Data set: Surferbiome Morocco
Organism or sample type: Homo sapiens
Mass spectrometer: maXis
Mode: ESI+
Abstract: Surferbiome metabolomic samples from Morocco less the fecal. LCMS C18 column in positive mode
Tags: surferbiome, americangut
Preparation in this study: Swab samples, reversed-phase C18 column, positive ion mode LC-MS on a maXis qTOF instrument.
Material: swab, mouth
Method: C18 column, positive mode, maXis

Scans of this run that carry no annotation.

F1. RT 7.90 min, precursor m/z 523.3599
# mass,Abundance
91.0794,0.10
133.0872,0.12
149.0624,0.09
165.1312,0.09
170.1269,0.09
187.1438,0.10
195.0959,0.08
217.1562,0.09
225.1688,0.08
246.1775,0.08
327.2089,0.08
329.2605,0.09
338.1039,0.09
393.3972,0.08
449.3381,0.19
467.3584,0.12
479.1066,0.09
479.2241,0.08
503.4895,0.09
509.4021,0.10
521.3439,0.20
523.3584,1.00

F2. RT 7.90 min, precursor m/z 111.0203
# mass,Abundance
88.0057,0.44
100.0158,0.77
104.0072,0.60
105.9115,0.10
107.0130,1.00

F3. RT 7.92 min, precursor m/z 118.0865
# mass,Abundance
75.9384,0.08
99.1191,0.12
118.0880,1.00

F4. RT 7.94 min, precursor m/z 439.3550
# mass,Abundance
105.0321,0.33
109.1055,0.28
125.1003,0.29
137.1438,0.25
149.0628,0.30
149.1323,0.31
161.1324,0.26
163.1143,0.39
180.9896,0.26
191.1730,0.25
204.1310,0.25
205.2004,0.29
227.1979,0.25
285.1808,0.39
287.2357,0.29
299.2728,0.26
339.2675,0.35
405.3659,0.25
421.3448,0.39
422.3471,0.44
437.3313,0.39
439.3531,1.00

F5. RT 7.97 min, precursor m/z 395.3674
# mass,Abundance
91.0568,0.14
97.1029,0.17
111.1174,0.22
123.1139,0.15
137.1346,0.14
149.0609,0.17
159.1164,0.19
161.1355,0.36
174.9369,0.15
177.1181,0.15
186.0812,0.18
199.1536,0.14
213.1632,0.21
215.1789,0.14
217.2033,0.14
226.7757,0.16
227.1797,0.25
241.1908,0.15
297.2576,0.22
298.2548,0.14
377.3319,0.18
395.3669,1.00

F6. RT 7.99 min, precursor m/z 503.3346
# mass,Abundance
102.0661,0.05
163.0746,0.10
185.1170,0.04
199.1369,0.04
213.1084,0.04
220.1105,0.05
227.1262,0.10
229.1408,0.04
233.1120,0.04
245.1404,0.09
253.1761,0.04
281.0666,0.04
284.0976,0.05
321.2793,0.04
347.2267,0.04
465.3353,0.07
483.3625,0.04
484.3822,0.06
485.4109,0.08
486.3399,0.05
501.3440,0.06
503.3331,1.00

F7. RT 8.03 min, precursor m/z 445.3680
# mass,Abundance
91.0548,0.22
95.0859,0.15
111.1188,0.33
137.0949,0.14
163.1489,0.25
167.0862,0.15
201.1173,0.15
274.2296,0.15
275.2723,0.19
316.2660,0.17
381.3474,0.21
398.3595,0.15
399.3620,0.22
402.3192,0.18
411.3247,0.19
411.3813,0.16
413.3426,0.35
425.3355,0.28
427.3611,0.38
429.3792,0.18
443.3369,0.30
445.3645,1.00

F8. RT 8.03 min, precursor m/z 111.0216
# mass,Abundance
79.9966,0.49
100.0118,1.00
100.0277,0.21
101.8633,0.10

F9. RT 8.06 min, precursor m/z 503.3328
# mass,Abundance
141.0923,0.05
149.0603,0.06
209.1189,0.12
233.0754,0.05
235.0158,0.05
266.0839,0.08
292.1621,0.06
312.2238,0.05
341.3138,0.07
389.2014,0.05
401.7809,0.05
459.3256,0.51
460.3265,0.51
460.3755,0.06
461.3301,0.19
463.3474,0.09
483.3720,0.10
484.3163,0.08
484.3626,0.07
501.3436,0.06
501.8160,0.06
503.3340,1.00

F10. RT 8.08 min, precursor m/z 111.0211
# mass,Abundance
88.0039,0.72
99.0381,0.41
100.0098,0.33
109.0213,1.00

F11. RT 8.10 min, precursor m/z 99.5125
# mass,Abundance
75.6875,0.33
99.5135,1.00

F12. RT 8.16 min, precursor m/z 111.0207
# mass,Abundance
88.0038,0.78
100.0129,1.00

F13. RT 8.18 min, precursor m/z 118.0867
# mass,Abundance
116.9721,0.14
117.8941,0.06
118.0496,0.14
118.0639,0.13
118.0873,1.00
118.1230,0.03

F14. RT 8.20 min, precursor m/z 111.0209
# mass,Abundance
88.0071,0.61
93.0096,0.12
97.0101,1.00
98.0081,0.08
99.0195,0.34
100.0139,0.60
106.0180,0.23
109.0213,0.26

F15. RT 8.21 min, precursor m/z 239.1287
# mass,Abundance
86.0954,0.21
97.1049,0.22
105.0347,0.18
110.0846,0.20
117.0925,0.16
123.0455,0.17
125.1026,0.18
143.9736,0.26
163.0766,1.00
163.1118,0.20
172.0643,0.24
172.1713,0.18
176.1854,0.13
239.1274,0.21

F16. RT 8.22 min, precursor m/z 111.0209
# mass,Abundance
97.0112,0.59
100.0150,1.00

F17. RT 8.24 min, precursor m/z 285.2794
# mass,Abundance
83.0841,0.11
85.1059,0.11
87.0406,0.10
89.0618,0.11
101.0603,0.11
103.0748,0.13
116.9764,0.15
121.1038,0.10
135.1221,0.10
149.0580,0.10
163.1524,0.13
174.1647,0.10
183.0994,0.10
190.8791,0.10
230.8925,0.10
233.2092,0.10
238.8839,0.10
249.1561,0.09
265.2546,0.12
266.1749,0.10
267.1553,0.12
285.2774,1.00

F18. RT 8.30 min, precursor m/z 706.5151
# mass,Abundance
99.0815,0.30
101.0972,0.25
115.0783,0.46
117.0909,0.44
137.1046,0.30
175.1336,0.56
177.1100,0.24
204.1550,0.66
213.1584,0.25
221.1378,0.28
231.1582,0.25
233.1766,0.69
262.1974,0.28
263.1959,0.33
291.2124,0.24
337.1055,0.53
349.2579,0.27
365.1385,1.00
366.1436,0.30
482.3450,0.26
703.9357,0.31
704.4548,0.29

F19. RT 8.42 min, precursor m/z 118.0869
# mass,Abundance
117.5900,0.10
118.0867,1.00
118.1215,0.28
118.2743,0.06
118.3824,0.11

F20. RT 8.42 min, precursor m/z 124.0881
# mass,Abundance
89.0495,0.01
107.9074,0.05
124.0887,1.00

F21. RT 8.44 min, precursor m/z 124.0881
# mass,Abundance
123.0445,0.11
123.0875,0.11
123.1228,0.16
124.0378,0.10
124.0873,1.00

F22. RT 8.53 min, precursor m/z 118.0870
# mass,Abundance
117.9566,0.14
118.0860,1.00
118.1251,0.18

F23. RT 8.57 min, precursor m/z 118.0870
# mass,Abundance
117.1031,0.24
117.1440,0.24
117.9631,0.21
118.0874,1.00
118.1224,0.30

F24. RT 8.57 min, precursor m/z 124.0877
# mass,Abundance
83.0587,0.09
85.9146,0.10
89.0156,0.09
116.9769,0.09
124.0883,1.00

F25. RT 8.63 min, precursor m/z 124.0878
# mass,Abundance
107.0499,0.05
124.0873,1.00

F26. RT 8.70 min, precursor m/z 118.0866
# mass,Abundance
86.0382,0.04
113.0811,0.14
118.0873,1.00

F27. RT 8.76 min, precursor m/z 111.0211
# mass,Abundance
84.9482,0.65
91.0112,1.00
97.0108,0.74
100.0198,0.89
100.9565,0.17
106.0139,0.95
106.9658,0.55
109.0234,0.66

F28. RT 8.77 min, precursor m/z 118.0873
# mass,Abundance
115.9637,0.11
118.0871,1.00

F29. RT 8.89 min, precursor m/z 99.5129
# mass,Abundance
97.0167,1.00

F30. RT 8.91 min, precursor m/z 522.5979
# mass,Abundance
117.0933,0.04
163.0788,0.06
175.1156,0.03
190.9010,0.04
202.1505,0.04
219.1029,0.03
239.1666,0.04
241.0487,0.03
269.1344,0.03
270.3127,0.13
272.2645,0.04
284.1612,0.05
298.3453,0.04
299.0699,0.03
311.3196,0.03
365.1365,0.04
407.2387,0.03
506.8723,0.04
519.2867,0.04
519.4634,0.04
520.3292,0.03
522.5963,1.00

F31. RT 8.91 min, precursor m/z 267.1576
# mass,Abundance
125.0825,0.09
139.0782,0.11
165.1211,0.11
173.1011,0.09
187.0967,0.09
194.9711,0.08
209.1231,0.13
216.1819,0.10
224.0893,0.03
231.1342,0.06
231.1704,0.08
233.0695,0.09
249.1497,0.10
251.1998,0.07
263.8318,0.09
265.1425,0.09
265.1865,0.11
267.1579,1.00

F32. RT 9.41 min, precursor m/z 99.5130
# mass,Abundance
83.0859,1.00
97.0128,0.50

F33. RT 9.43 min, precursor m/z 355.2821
# mass,Abundance
119.0800,0.08
130.1578,0.10
188.9887,0.06
195.1045,0.07
197.1089,0.05
218.9294,0.07
229.0566,0.05
236.8481,0.08
242.8330,0.05
257.0722,0.08
267.3080,0.06
271.1734,0.06
277.8000,0.07
295.0509,0.08
310.8941,0.07
311.1746,0.09
311.2272,0.06
317.7775,0.07
321.2920,0.07
353.0932,0.10
353.2157,0.07
355.2813,1.00

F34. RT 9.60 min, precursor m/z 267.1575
# mass,Abundance
78.9527,0.22
126.9549,0.14
140.9035,0.16
153.1288,0.15
155.1131,0.12
202.0939,0.11
220.1370,0.13
226.2579,0.10
232.8540,0.05
246.9080,0.09
249.1465,0.11
249.1999,0.14
251.1777,0.13
265.1422,0.10
267.1573,1.00

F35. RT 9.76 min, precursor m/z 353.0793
# mass,Abundance
74.9113,0.21
85.0197,0.26
93.0748,0.20
110.0763,0.35
173.1378,0.31
173.1561,0.61
192.0730,0.31
230.1350,0.23
235.0983,0.26
247.1550,0.22
256.9862,0.26
264.9212,0.11
305.0020,0.10
309.2139,0.28
334.2970,0.51
335.2556,0.21
335.2957,0.18
350.6656,0.16
351.1774,0.50
351.2133,1.00
351.2512,0.20
353.0783,0.33

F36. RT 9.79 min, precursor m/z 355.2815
# mass,Abundance
80.9455,0.12
118.0865,0.15
155.0713,0.14
159.1252,0.10
175.1633,0.11
230.1384,0.14
243.8319,0.07
281.0338,0.10
283.1372,0.01
285.0304,0.08
309.7880,0.04
310.8386,0.02
311.2172,0.10
311.7610,0.02
315.1610,0.07
343.7282,0.07
352.0411,0.08
353.0790,0.13
353.1946,0.06
353.7814,0.05
355.2820,1.00

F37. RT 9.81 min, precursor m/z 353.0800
# mass,Abundance
134.0949,0.07
151.0939,0.30
153.0896,0.10
173.1221,0.23
230.1350,0.19
306.0375,0.32
313.0395,0.15
317.2178,0.17
325.2021,0.09
329.1251,0.23
333.2039,0.27
334.3026,0.36
337.1875,0.13
351.0789,0.19
351.2142,1.00

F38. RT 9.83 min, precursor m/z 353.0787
# mass,Abundance
114.9938,0.48
149.0651,0.43
151.0962,0.51
152.0948,0.32
154.0847,0.31
159.1022,0.44
194.1557,0.55
217.0478,0.34
239.1295,0.40
239.2341,0.57
279.2595,0.43
291.1333,0.32
333.2032,0.44
334.3058,0.41
335.2079,0.47
335.2807,0.49
336.2460,0.32
337.2383,0.32
351.0710,0.33
351.1211,0.36
351.2165,0.90
353.0831,1.00

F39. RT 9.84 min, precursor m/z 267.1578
# mass,Abundance
96.9246,0.15
124.8669,0.01
129.0578,0.15
135.0819,0.11
171.1787,0.18
172.0485,0.13
189.1306,0.10
209.0770,0.17
225.1319,0.07
231.0645,0.13
238.1223,0.15
249.1464,0.10
249.2092,0.12
264.9306,0.05
265.1442,0.14
267.1569,1.00

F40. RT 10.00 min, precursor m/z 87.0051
# mass,Abundance
77.5039,0.19
78.1072,0.10
78.4995,0.18
87.0053,1.00
